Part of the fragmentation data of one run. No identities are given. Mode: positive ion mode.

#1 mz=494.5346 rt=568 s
494.5339	100
492.2579	6
421.8214	7
384.8156	6
379.1665	5
239.0294	5
194.9878	8
184.8769	8
152.9926	6
97.0586	6

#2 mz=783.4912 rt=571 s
783.4871	85
780.5242	47
642.3989	50
438.2642	52
273.1501	46
197.1206	50
194.9937	100
175.1276	48
168.1041	50
146.0877	52

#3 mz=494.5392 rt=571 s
494.5397	100
492.2859	7
491.2809	7
451.3285	6
324.1244	7
293.1570	6
194.9962	7
186.8896	8
186.0753	6
184.8799	6

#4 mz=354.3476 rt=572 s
354.3466	100
312.3021	7
311.1719	7
285.2768	14
284.2726	42
142.1830	8
135.1146	9
121.0937	8
93.0630	8
88.0671	11

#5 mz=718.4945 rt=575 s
579.4886	14
578.4882	54
577.4828	100
309.2762	10
308.2744	13
265.2392	16
239.2230	13
109.0951	11
97.0950	12
95.0784	11

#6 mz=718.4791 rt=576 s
579.4753	14
578.4746	43
577.4719	100
525.3120	7
308.2682	15
265.2310	8
239.2178	10
121.0898	6
109.0911	11
95.0778	11

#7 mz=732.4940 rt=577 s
593.4934	26
592.4892	36
591.4861	100
589.4682	17
496.2947	10
322.2847	9
265.2285	9
194.9879	12
135.1064	8
109.0930	7

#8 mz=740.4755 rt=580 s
740.4756	60
603.4983	92
600.4662	29
599.4632	60
577.4883	33
549.4589	29
508.6211	28
163.9983	100
151.0787	28
120.9583	75

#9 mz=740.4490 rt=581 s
740.4380	41
737.4117	25
603.4756	68
600.4428	28
599.4429	51
578.4714	27
163.9937	100
120.9542	60
109.0636	26
81.0635	23

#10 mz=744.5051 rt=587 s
605.5122	45
604.4959	49
603.4987	100
583.3514	32
409.2319	22
265.2353	36
194.9901	21
165.1519	19
124.0728	20
95.0804	21

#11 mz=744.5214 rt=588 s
741.8011	18
741.4799	12
605.5255	15
604.5110	22
603.5079	100
583.8838	17
555.3494	13
525.3301	12
194.9944	25
163.9999	13

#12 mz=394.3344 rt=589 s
394.3341	100
349.2227	1
346.1375	1
324.2581	1
323.2492	4
322.2412	3
303.2223	1
250.1511	1
135.0950	4
134.0923	17

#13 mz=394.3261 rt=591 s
394.3260	100
355.2303	1
324.2454	1
323.2431	5
322.2341	3
313.1873	1
223.1640	1
135.0935	3
134.0894	23
133.0814	1

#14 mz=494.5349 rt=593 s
494.5330	100
492.2766	17
449.3148	16
437.1688	12
327.2153	13
270.2984	14
175.0603	13
173.0434	15
136.0555	13
118.0557	14

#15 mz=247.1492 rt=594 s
230.1396	9
192.1423	9
187.0667	9
169.0076	9
165.1010	16
154.0672	9
148.0764	36
147.0694	9
124.0785	100
83.0479	9

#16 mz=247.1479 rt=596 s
229.2162	11
165.9019	11
165.0980	13
148.0745	20
125.0822	11
124.0959	18
124.0769	100
120.1585	10
109.0716	12
83.0546	12

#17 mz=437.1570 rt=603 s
437.1597	100
435.2802	16
389.1709	12
363.1171	10
303.0937	16
197.0623	10
184.8740	11
175.1282	10
167.9866	15
107.0605	12

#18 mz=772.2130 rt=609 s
772.2022	96
770.4566	88
583.8317	69
583.3459	100
525.8172	82
487.3014	82
474.2888	82
467.2695	66
124.0761	100
117.0824	74

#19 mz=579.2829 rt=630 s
579.2845	100
576.3397	16
437.2000	11
353.2853	13
317.1724	11
312.0353	9
253.0135	10
227.0577	12
144.9730	11
101.0432	10

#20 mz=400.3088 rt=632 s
400.3079	100
386.2916	12
385.2734	12
384.2705	10
355.1665	15
284.2240	14
253.0952	9
190.8755	9
172.1171	9
146.0806	9

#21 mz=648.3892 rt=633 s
648.3867	100
621.3782	15
525.8056	25
525.2990	21
505.3026	16
447.2682	35
182.1079	15
175.1196	15
124.0752	17
82.9170	14

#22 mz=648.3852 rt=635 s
648.3870	100
612.3637	20
583.8500	17
496.7749	18
438.2506	34
380.2073	20
351.1989	20
343.1927	18
342.1908	24
215.1308	20

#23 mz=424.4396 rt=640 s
424.4400	100
340.3059	13
315.1128	13
220.9909	12
200.1974	30
188.8999	12
136.8947	12
133.0265	12
111.0463	14
88.0733	15

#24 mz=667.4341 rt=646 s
667.4321	100
583.3698	19
473.9637	13
467.2987	19
447.2970	15
314.1938	12
273.1680	15
247.8191	13
157.0987	20
117.0964	12

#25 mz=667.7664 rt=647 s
667.7656	100
665.9330	13
525.3440	11
496.3119	11
495.3042	13
409.2524	13
380.2309	11
342.2094	13
280.1813	13
133.0807	11

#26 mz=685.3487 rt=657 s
685.3499	100
683.5756	8
670.8604	15
641.3685	8
554.7970	9
553.8112	9
496.2734	15
485.7462	12
416.2212	9
233.1507	11

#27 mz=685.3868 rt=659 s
685.3846	100
590.5719	7
563.3206	7
554.4750	7
525.3125	8
487.2870	6
467.2738	9
389.2316	8
157.0912	11
127.0699	7

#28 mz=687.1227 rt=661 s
687.1199	100
685.4231	42
684.8526	11
641.4127	12
516.3323	11
496.3119	13
409.9210	10
389.2399	9
172.1012	9
89.0617	9

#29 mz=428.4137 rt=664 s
428.4132	100
369.2368	7
361.1950	5
293.2236	5
291.1575	5
252.9543	5
215.0337	6
158.9690	8
156.9960	6
90.9825	5

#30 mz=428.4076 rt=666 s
428.4049	100
426.3023	18
384.2332	16
327.2467	18
314.3702	13
306.1450	13
301.0594	13
233.0941	14
163.0087	13
141.1094	16

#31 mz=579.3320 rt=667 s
579.3303	100
345.1833	12
343.2028	16
263.0004	13
257.1275	13
255.0483	17
246.0419	13
174.9819	13
173.1303	12
166.0785	15

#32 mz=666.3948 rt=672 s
666.3904	100
663.5956	55
642.3608	40
612.3687	70
554.8216	37
525.3143	47
435.2523	42
377.2124	43
195.1383	37
158.9492	46

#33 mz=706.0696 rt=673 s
706.0669	100
703.8812	19
703.6639	38
703.6415	20
703.6315	26
612.3366	17
438.2397	23
380.2048	20
235.1337	18
186.0990	17

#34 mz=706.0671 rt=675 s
706.0683	100
704.4175	17
703.8874	23
703.6436	17
703.3951	21
612.3425	17
493.2731	17
467.2581	17
438.2385	22
416.2286	16

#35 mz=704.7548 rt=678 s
703.1583	64
702.9062	59
702.6490	79
702.4008	100
701.7853	68
553.2925	65
547.2957	60
467.2590	57
463.2444	56
396.8908	63

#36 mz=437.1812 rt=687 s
437.1823	100
393.2248	14
325.9795	15
181.0449	19
175.1424	15
163.0312	21
158.9581	15
135.0763	17
90.9740	30
81.1151	14

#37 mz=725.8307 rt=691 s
725.8284	100
724.2503	27
679.4594	15
621.4122	11
613.4239	13
525.3608	20
496.8299	11
389.2496	13
247.8335	17
117.0915	11

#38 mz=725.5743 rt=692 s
725.5729	100
554.4305	11
496.3865	13
458.3708	12
454.6791	14
438.3359	12
389.2960	10
351.2560	11
342.2564	11
221.0335	10

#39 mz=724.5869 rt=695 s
724.5840	100
721.5616	47
679.5547	50
621.4827	68
612.4873	53
583.4646	52
525.4172	49
496.8808	67
409.3176	60
389.2981	70

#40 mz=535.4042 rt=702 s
535.4097	100
533.4767	17
488.4285	13
441.8711	12
347.2162	12
321.1341	13
301.2463	11
203.0994	11
199.0288	12
175.1016	13

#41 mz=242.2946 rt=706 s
242.2947	61
186.2276	47
143.1653	21
142.1625	100
130.1649	12
120.0486	12
101.1131	12
100.1152	33
56.0006	13
46.0096	11

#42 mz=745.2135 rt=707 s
745.2108	100
743.5325	14
670.4990	16
525.8693	14
525.3679	24
496.3574	16
487.6778	16
454.6502	14
438.3036	19
117.0954	16

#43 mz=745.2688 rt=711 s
745.2682	100
670.5338	13
583.4785	18
496.3860	15
467.4105	15
467.3719	19
447.3553	29
438.3430	19
380.2914	13
196.1838	13

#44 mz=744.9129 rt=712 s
744.9056	100
737.5689	10
729.5621	14
725.5831	12
663.5027	10
563.4239	14
467.3509	14
455.0123	16
380.2805	13
294.9772	11

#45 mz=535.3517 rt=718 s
535.3544	100
401.2829	8
321.2088	8
299.2164	9
204.0716	8
173.0644	9
162.9998	8
161.0336	9
158.9798	8
90.9768	9

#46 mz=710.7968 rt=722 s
710.7949	100
699.5627	36
648.8465	24
613.4965	34
583.4481	32
554.4255	30
525.4077	24
496.8861	26
467.8576	25
117.1039	25

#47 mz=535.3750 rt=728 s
535.3738	100
440.0795	11
409.2295	15
401.2183	12
299.0020	10
269.0821	11
231.0844	11
158.9783	10
154.0119	11
140.0596	11

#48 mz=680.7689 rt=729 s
680.7736	100
671.0382	65
647.1635	64
496.3723	73
467.3578	77
454.3319	74
438.8305	79
409.8031	61
409.3106	69
172.1249	56

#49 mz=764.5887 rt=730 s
764.5931	100
758.1917	16
747.8157	15
554.4083	17
466.3515	14
447.3271	17
409.3026	19
389.2906	18
228.8397	14
124.0895	15

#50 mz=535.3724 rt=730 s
535.3708	100
330.2959	12
291.2831	13
273.2099	12
219.0189	13
204.0835	12
199.0802	16
184.9927	12
183.0752	12
146.9334	12

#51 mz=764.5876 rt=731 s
764.5888	100
737.5651	10
566.0862	10
493.3640	20
454.6685	11
447.3303	11
435.6643	12
371.2768	11
308.2226	10
108.1157	10

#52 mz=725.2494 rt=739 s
725.2460	100
688.7264	63
670.9854	63
670.4420	54
583.3967	54
554.3807	66
500.5967	51
438.2903	54
351.2285	67
322.2072	56

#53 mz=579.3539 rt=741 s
579.3544	100
577.5242	14
407.3046	13
359.2254	14
327.2277	21
315.1981	14
299.0793	15
205.0921	14
158.9711	15
90.9787	14

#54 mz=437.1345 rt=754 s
437.1398	100
435.2654	13
325.1647	11
247.0597	11
193.0107	9
176.9842	9
165.0311	9
162.9793	11
132.9709	9
119.0715	10

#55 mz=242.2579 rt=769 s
242.2577	100
199.0799	10
186.2026	31
184.1863	14
147.0761	11
143.1503	12
142.1423	92
130.1438	29
100.1013	35
87.0317	10

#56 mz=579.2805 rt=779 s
579.2795	100
447.2307	16
447.1341	19
373.1783	24
343.1799	24
271.1273	19
249.1132	19
233.0737	17
212.9882	15
141.0503	17

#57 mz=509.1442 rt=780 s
507.2783	16
377.1581	17
329.1925	18
328.1914	20
327.1876	100
327.1450	18
309.0230	15
305.1286	15
249.2995	16
90.9633	20

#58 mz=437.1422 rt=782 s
437.1378	100
331.1116	9
327.1908	17
322.2697	12
303.0821	12
217.0349	10
177.1035	10
162.9878	12
138.9669	9
134.9887	10

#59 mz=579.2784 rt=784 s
579.2772	100
521.2592	13
473.0984	11
453.1662	13
373.0295	11
355.1845	10
331.0882	11
314.7932	10
255.0571	11
95.0713	12

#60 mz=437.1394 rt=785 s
437.1386	100
413.0790	12
371.0998	11
327.1812	10
299.1008	13
202.0327	10
183.0720	11
173.0359	11
158.9410	10
128.9615	10

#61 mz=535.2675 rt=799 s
535.2678	100
532.3436	11
429.1183	10
355.1764	10
338.0428	12
331.1305	10
235.0285	10
210.9736	10
171.0398	12
90.9667	12

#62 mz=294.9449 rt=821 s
249.9658	12
229.9643	17
179.9892	9
158.9659	11
151.9474	9
119.9562	17
117.9622	63
116.9728	10
115.9657	100
90.9788	23

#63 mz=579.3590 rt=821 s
579.3611	100
373.2374	34
327.2358	25
255.0678	12
247.1044	12
227.0207	11
212.0798	11
185.9913	11
184.0848	13
155.0359	13

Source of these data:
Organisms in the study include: Staphylococcus aureus, Staphylococcus haemolyticus, Acinetobacter pittii, Pantoea conspicua
MS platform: maXis
Method: C18 reversed phase, positive mode, maXis Impact
Extract: 50% methanol
Material: bacterial isolate extract
Dataset: Metabolome vs Metagenome Project
